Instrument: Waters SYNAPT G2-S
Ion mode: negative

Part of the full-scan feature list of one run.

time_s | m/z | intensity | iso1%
532 | 410.236 | 3.6e4 | 21
532 | 385.223 | 8.0e3 | -
533 | 432.221 | 1.8e4 | 27
533 | 275.168 | 8.4e3 | 16
534 | 571.288 | 3.7e5 | 22
534 | 507.272 | 6.3e4 | 22
534 | 353.200 | 1.7e4 | 20
534 | 639.275 | 8.9e3 | 30
535 | 645.324 | 4.7e4 | 25
535 | 597.303 | 9.6e3 | -
536 | 520.267 | 5.5e4 | 22
536 | 311.168 | 5.2e4 | 18
536 | 473.214 | 5.9e3 | -
536 | 558.290 | 5.9e3 | 20
537 | 277.184 | 3.1e5 | 12
537 | 568.267 | 3.3e4 | 27
537 | 500.277 | 3.1e4 | 25
537 | 766.537 | 2.2e4 | -
537 | 524.277 | 1.9e4 | 41
537 | 313.238 | 1.6e4 | -
537 | 750.541 | 6.5e3 | 44
537 | 542.249 | 6.4e3 | -
538 | 397.226 | 2.6e4 | 18
538 | 544.267 | 1.6e4 | 27
542 | 483.272 | 1.6e5 | 19
542 | 441.252 | 7.5e3 | 25
542 | 551.259 | 6.1e3 | 29
543 | 359.222 | 8.0e3 | -
544 | 597.304 | 2.8e4 | 28
544 | 520.268 | 1.3e4 | 28
544 | 804.570 | 4.8e3 | -
545 | 362.237 | 4.1e4 | 18
545 | 313.238 | 5.4e3 | -
546 | 557.288 | 1.4e4 | 32
547 | 421.226 | 8.2e4 | 18
547 | 570.283 | 5.7e3 | -
548 | 463.297 | 3.0e4 | 27
548 | 629.332 | 1.1e4 | -
549 | 395.310 | 4.7e5 | 21
549 | 441.315 | 2.6e4 | -
549 | 391.285 | 2.2e4 | 24
551 | 483.272 | 1.8e5 | 19
551 | 293.179 | 3.5e4 | 14
552 | 291.200 | 1.7e5 | 13
552 | 509.288 | 7.2e4 | 21
552 | 498.262 | 4.5e4 | 24
553 | 279.196 | 6.2e4 | 17
553 | 347.184 | 1.4e4 | -
553 | 261.186 | 6.0e3 | -
554 | 586.313 | 2.6e4 | 24
554 | 526.292 | 1.4e4 | 26
554 | 570.283 | 9.8e3 | -
554 | 546.283 | 8.1e3 | 27
555 | 325.184 | 3.4e4 | 21
555 | 388.252 | 1.6e4 | 24
555 | 585.303 | 1.3e4 | -
556 | 463.297 | 2.9e4 | 26
556 | 709.497 | 5.8e3 | -
556 | 535.227 | 5.7e3 | -
557 | 395.310 | 8.3e5 | 21
557 | 391.285 | 2.2e4 | 22
557 | 394.303 | 1.6e4 | -
558 | 498.262 | 8.9e3 | 27
558 | 512.300 | 4.9e3 | -
559 | 293.086 | 2.4e5 | 14
562 | 830.589 | 1.9e4 | -
563 | 497.287 | 8.3e3 | 32
563 | 850.557 | 5.2e3 | -
564 | 496.267 | 2.1e4 | 21
564 | 337.205 | 9.3e3 | 19
564 | 553.313 | 6.5e3 | 32
564 | 631.384 | 5.5e3 | -
566 | 293.086 | 1.7e5 | 15
566 | 522.283 | 2.4e4 | 21
567 | 802.558 | 1.4e4 | -
568 | 831.592 | 8.8e3 | -
568 | 293.210 | 5.1e3 | -
568 | 698.359 | 4.8e3 | -
569 | 450.262 | 1.3e4 | 21
569 | 656.319 | 1.1e4 | 37
569 | 281.212 | 8.3e3 | -
570 | 753.381 | 1.0e4 | 36
570 | 307.195 | 7.3e3 | 21
570 | 608.319 | 6.3e3 | 31
571 | 478.292 | 1.6e4 | 28
571 | 632.319 | 1.6e4 | 38
571 | 538.314 | 1.1e4 | 24
571 | 381.231 | 7.7e3 | -
571 | 803.561 | 6.6e3 | -
571 | 497.288 | 4.9e3 | 28
574 | 592.265 | 1.5e4 | 35
575 | 524.278 | 4.2e5 | 25
575 | 624.203 | 4.1e4 | 36
575 | 522.283 | 1.5e4 | 27
575 | 327.233 | 1.3e4 | 24
575 | 317.212 | 7.1e3 | 22
576 | 476.278 | 1.8e5 | 22
576 | 576.202 | 2.7e4 | -
576 | 339.200 | 1.3e4 | 23
576 | 544.264 | 5.5e3 | -
577 | 500.277 | 4.6e5 | 23
577 | 600.202 | 7.9e4 | 34
577 | 612.330 | 2.6e4 | 34
577 | 303.233 | 2.3e4 | 20
577 | 552.309 | 1.0e4 | -
577 | 699.244 | 9.0e3 | 40
577 | 568.265 | 8.9e3 | 27
578 | 599.319 | 9.3e5 | 26
578 | 279.233 | 1.6e4 | 18
579 | 564.330 | 3.0e5 | 24
579 | 504.309 | 1.3e5 | 22
579 | 588.330 | 9.4e4 | 26
579 | 528.309 | 3.9e4 | 26
579 | 636.260 | 2.5e4 | 35
579 | 660.259 | 8.4e3 | 41
579 | 824.546 | 7.7e3 | 47
579 | 984.634 | 5.6e3 | 62
579 | 810.539 | 5.4e3 | 46
579 | 632.318 | 5.1e3 | -
579 | 807.391 | 4.9e3 | 46
580 | 697.355 | 1.3e4 | -
581 | 305.215 | 9.6e4 | 15
581 | 524.278 | 6.1e4 | 27
581 | 317.212 | 7.0e3 | -
581 | 624.202 | 5.8e3 | 42
581 | 667.306 | 5.8e3 | 35
584 | 612.330 | 1.6e4 | 34
584 | 511.304 | 9.2e3 | 24
584 | 552.309 | 7.7e3 | -
585 | 500.278 | 6.9e4 | 23
585 | 390.268 | 1.3e4 | 24
585 | 600.202 | 7.8e3 | 41
585 | 544.265 | 6.5e3 | -
586 | 476.278 | 1.6e5 | 21
586 | 576.203 | 1.7e4 | -
586 | 279.233 | 6.0e3 | -
587 | 526.293 | 6.8e4 | 25
587 | 588.330 | 2.2e4 | 29
587 | 528.308 | 1.6e4 | 24
587 | 626.219 | 7.8e3 | -
588 | 564.330 | 1.5e5 | 25
588 | 504.309 | 8.4e4 | 24
588 | 636.260 | 1.7e4 | 38
588 | 984.634 | 6.6e3 | 49
589 | 295.228 | 2.3e5 | 15
589 | 814.558 | 1.3e4 | 51
589 | 501.099 | 9.9e3 | 30
590 | 363.215 | 1.2e4 | 17
590 | 510.283 | 5.1e3 | -
591 | 277.217 | 1.4e4 | 16
592 | 221.155 | 1.3e4 | -
593 | 511.303 | 2.9e4 | 25
595 | 319.228 | 2.2e4 | 18
595 | 502.293 | 1.9e4 | 22
595 | 409.236 | 5.9e3 | 22
596 | 293.212 | 7.1e3 | 19
597 | 452.278 | 4.5e4 | 21
597 | 590.345 | 1.6e4 | 31
597 | 552.202 | 8.4e3 | -
597 | 530.324 | 6.3e3 | -
598 | 528.272 | 1.6e4 | 23
598 | 297.243 | 1.3e4 | 18
599 | 460.283 | 6.7e3 | -
600 | 540.330 | 9.0e4 | 22
600 | 480.309 | 4.3e4 | 23
600 | 343.228 | 3.3e4 | 21
600 | 612.260 | 1.0e4 | 36
600 | 255.233 | 5.8e3 | 17
601 | 526.293 | 9.6e3 | 26
601 | 116.929 | 7.3e3 | -
602 | 584.320 | 1.9e4 | 33
603 | 502.293 | 5.5e3 | -
606 | 319.230 | 1.1e5 | 16
606 | 387.216 | 5.1e3 | -
608 | 452.278 | 8.3e5 | 18
608 | 552.203 | 1.8e5 | 29
608 | 520.265 | 1.4e4 | 24
608 | 928.547 | 7.2e3 | -
608 | 550.208 | 6.3e3 | -
610 | 478.293 | 5.7e4 | 25
610 | 947.608 | 3.9e4 | 47
610 | 255.233 | 2.3e4 | 16
610 | 524.298 | 2.2e4 | 27
610 | 578.218 | 9.4e3 | 34
610 | 973.623 | 7.2e3 | 52
610 | 281.248 | 5.6e3 | -
611 | 540.330 | 9.3e5 | 22
611 | 480.309 | 6.5e5 | 21
611 | 1035.660 | 2.9e4 | 50
611 | 960.634 | 1.6e4 | 55
611 | 750.540 | 6.3e3 | 38
611 | 723.514 | 5.9e3 | 32
612 | 612.260 | 3.0e4 | 37
612 | 494.361 | 9.4e3 | 28
613 | 566.345 | 2.7e4 | 26
613 | 610.335 | 1.2e4 | 29
613 | 506.324 | 1.2e4 | 30
614 | 528.309 | 4.1e4 | 26
614 | 628.234 | 1.1e4 | -
619 | 379.315 | 1.3e5 | 22
619 | 447.302 | 7.3e3 | -
619 | 847.440 | 5.2e3 | -
620 | 478.294 | 3.3e5 | 21
620 | 578.219 | 4.9e4 | 34
620 | 546.281 | 1.5e4 | 25
620 | 983.457 | 5.5e3 | 63
621 | 524.299 | 7.8e5 | 23
621 | 465.304 | 3.9e5 | 25
621 | 857.517 | 1.8e5 | 42
621 | 883.532 | 1.1e5 | 43
621 | 437.267 | 8.5e4 | 19
621 | 833.517 | 4.0e4 | 46
621 | 624.224 | 3.1e4 | 36
621 | 887.562 | 2.9e4 | 47
621 | 861.546 | 1.5e4 | 49
621 | 281.248 | 1.0e4 | 22
621 | 957.441 | 8.5e3 | 61
621 | 810.547 | 7.5e3 | 39
621 | 796.532 | 5.3e3 | 57
623 | 566.346 | 1.1e5 | 24
623 | 436.283 | 7.4e4 | -
623 | 506.325 | 6.4e4 | 24
623 | 536.208 | 1.4e4 | -
623 | 638.276 | 8.6e3 | 35
623 | 489.277 | 5.3e3 | 25
624 | 438.298 | 2.3e4 | 21
629 | 526.351 | 1.1e4 | -
629 | 466.331 | 8.6e3 | -
630 | 249.150 | 1.3e4 | -
633 | 826.559 | 6.4e3 | -
633 | 365.270 | 5.7e3 | 24
634 | 489.260 | 1.8e4 | 29
634 | 462.298 | 1.6e4 | 26
635 | 464.313 | 7.4e3 | -
636 | 299.259 | 6.1e3 | 21
636 | 566.219 | 5.9e3 | -
640 | 554.346 | 2.0e4 | 28
640 | 494.325 | 1.3e4 | 27
640 | 552.367 | 4.9e3 | 30
641 | 687.544 | 1.6e4 | -
641 | 537.328 | 5.8e3 | -
643 | 573.207 | 1.6e4 | 38
644 | 473.283 | 2.8e6 | 27
644 | 457.251 | 1.4e4 | 39
646 | 489.277 | 6.9e3 | 35
646 | 297.244 | 5.9e3 | -
650 | 688.547 | 6.7e3 | -
650 | 642.361 | 5.9e3 | 34
651 | 747.564 | 2.8e4 | 41
651 | 297.243 | 7.4e3 | -
653 | 480.309 | 6.1e4 | 22
653 | 580.234 | 9.6e3 | 38
654 | 577.261 | 1.2e4 | 33
657 | 612.351 | 5.9e4 | 27
658 | 568.361 | 1.3e4 | 31
658 | 508.340 | 7.0e3 | -
661 | 301.217 | 3.2e5 | 16
661 | 257.228 | 1.9e4 | -
661 | 839.485 | 1.8e4 | 47
661 | 848.450 | 7.0e3 | 58
665 | 881.516 | 1.7e4 | 56
666 | 480.309 | 1.2e6 | 22
666 | 580.234 | 1.9e5 | 31
666 | 283.264 | 3.1e4 | 17
666 | 277.217 | 2.8e4 | 17
666 | 736.518 | 1.2e4 | 44
666 | 961.625 | 7.3e3 | -
666 | 578.241 | 5.9e3 | 32
666 | 548.296 | 5.8e3 | 24
666 | 762.533 | 5.0e3 | -
670 | 828.573 | 7.9e3 | 53
670 | 854.589 | 5.0e3 | -
673 | 568.361 | 1.9e5 | 24
673 | 508.340 | 1.2e5 | 23
674 | 506.325 | 9.2e3 | 26
675 | 764.522 | 2.2e4 | 44
675 | 271.228 | 1.8e4 | 12
675 | 788.541 | 7.8e3 | 46
675 | 812.543 | 7.7e3 | 41
675 | 536.335 | 7.6e3 | -
675 | 838.557 | 5.9e3 | 59
676 | 327.233 | 1.0e6 | 20
676 | 283.243 | 1.4e5 | 18
676 | 722.511 | 6.6e4 | -
676 | 748.524 | 6.4e4 | 46
676 | 747.516 | 5.8e4 | -
676 | 817.500 | 3.4e4 | 50
676 | 745.501 | 3.0e4 | 67
676 | 866.462 | 2.2e4 | 54
676 | 738.507 | 2.1e4 | 42
676 | 819.514 | 1.7e4 | 43
676 | 740.521 | 1.7e4 | 41
676 | 769.501 | 1.5e4 | 54
676 | 775.546 | 1.3e4 | -
676 | 771.514 | 1.1e4 | 71
676 | 774.537 | 1.0e4 | -
676 | 693.470 | 9.4e3 | 44
676 | 479.320 | 9.0e3 | -
676 | 808.547 | 8.9e3 | 44
676 | 786.525 | 8.9e3 | 79
676 | 773.531 | 8.9e3 | -
676 | 721.500 | 8.2e3 | -
676 | 822.436 | 8.0e3 | 53
676 | 836.536 | 7.7e3 | 38
676 | 806.496 | 7.7e3 | 54
676 | 782.497 | 7.2e3 | 52
676 | 690.507 | 6.1e3 | 38
676 | 707.486 | 5.8e3 | 42
676 | 761.530 | 5.4e3 | -
676 | 810.528 | 5.1e3 | 49
676 | 850.465 | 4.8e3 | -
683 | 577.298 | 2.0e4 | 30
683 | 253.217 | 1.2e4 | 15
684 | 303.233 | 1.5e6 | 18
684 | 464.314 | 1.2e5 | -
684 | 815.485 | 3.0e4 | 49
684 | 259.243 | 2.9e4 | -
684 | 564.239 | 7.3e3 | 31
684 | 789.532 | 5.0e3 | -
684 | 904.589 | 4.9e3 | -
684 | 719.477 | 4.8e3 | -
686 | 358.242 | 3.7e4 | 22
686 | 280.265 | 7.5e3 | -
688 | 329.249 | 1.4e5 | 20
691 | 279.233 | 1.4e6 | 16
691 | 766.538 | 3.2e5 | 42
691 | 865.501 | 2.3e5 | 50
691 | 750.542 | 4.1e4 | 37
691 | 742.538 | 3.9e4 | 43
691 | 723.515 | 2.7e4 | 25
691 | 716.522 | 1.4e4 | 49
691 | 776.555 | 1.1e4 | 39
691 | 792.553 | 9.7e3 | -
691 | 500.278 | 7.4e3 | 30
691 | 762.507 | 5.6e3 | 72
691 | 695.466 | 4.9e3 | 37
692 | 384.258 | 1.9e4 | -
695 | 466.330 | 5.4e4 | 22
697 | 329.248 | 3.7e4 | 20
698 | 355.264 | 8.2e3 | -
701 | 305.248 | 9.6e4 | 18
710 | 331.264 | 4.7e4 | 22
710 | 305.249 | 1.2e4 | 21
711 | 457.287 | 7.4e3 | 32
717 | 299.259 | 1.8e4 | 18
717 | 357.280 | 5.4e3 | 30
718 | 255.233 | 4.6e5 | 13
718 | 766.538 | 2.1e5 | 41
718 | 742.537 | 2.5e4 | 46
718 | 355.158 | 1.9e4 | -
718 | 747.515 | 1.5e4 | -
718 | 750.542 | 1.5e4 | 46
718 | 748.523 | 1.3e4 | 49
718 | 722.510 | 8.7e3 | 50
718 | 500.277 | 8.5e3 | 26
718 | 745.501 | 7.3e3 | 57
718 | 790.537 | 7.1e3 | 53
718 | 819.515 | 7.0e3 | 54
718 | 792.551 | 6.6e3 | 45
718 | 716.522 | 6.6e3 | 48
718 | 116.929 | 6.0e3 | -
718 | 776.556 | 5.0e3 | 39
721 | 281.248 | 5.2e5 | 15
721 | 381.173 | 1.3e4 | 34
725 | 386.273 | 7.9e3 | 25
752 | 572.480 | 7.4e3 | 39
753 | 582.509 | 2.3e4 | 37
753 | 536.504 | 7.1e3 | 39
763 | 766.538 | 1.2e5 | 42
763 | 747.516 | 1.0e4 | -
763 | 714.506 | 8.8e3 | 49
763 | 790.537 | 8.3e3 | 54
763 | 750.541 | 8.0e3 | 46
763 | 819.517 | 5.6e3 | 39
763 | 764.521 | 5.1e3 | 41
764 | 283.264 | 2.1e5 | 16
764 | 309.280 | 3.1e4 | 20
764 | 742.537 | 2.4e4 | 39
764 | 383.189 | 1.8e4 | 28
764 | 748.524 | 1.1e4 | -
764 | 740.522 | 1.0e4 | 44
764 | 116.929 | 7.6e3 | 11
764 | 716.520 | 5.2e3 | 47
776 | 507.368 | 1.1e4 | 36
800 | 407.295 | 1.5e4 | 31
802 | 141.924 | 3.6e4 | -
803 | 265.148 | 1.9e5 | 10
803 | 421.226 | 8.2e4 | 20
803 | 279.164 | 3.8e4 | 12
803 | 251.132 | 1.3e4 | -
803 | 777.548 | 8.5e3 | -
803 | 838.558 | 4.9e3 | 42
804 | 293.179 | 1.3e5 | 12
804 | 465.304 | 8.0e4 | 26
804 | 866.463 | 4.5e4 | 49
804 | 307.195 | 2.5e4 | 13
804 | 477.304 | 2.3e4 | -
804 | 747.516 | 2.2e4 | -
804 | 847.441 | 1.9e4 | -
804 | 321.211 | 1.8e4 | -
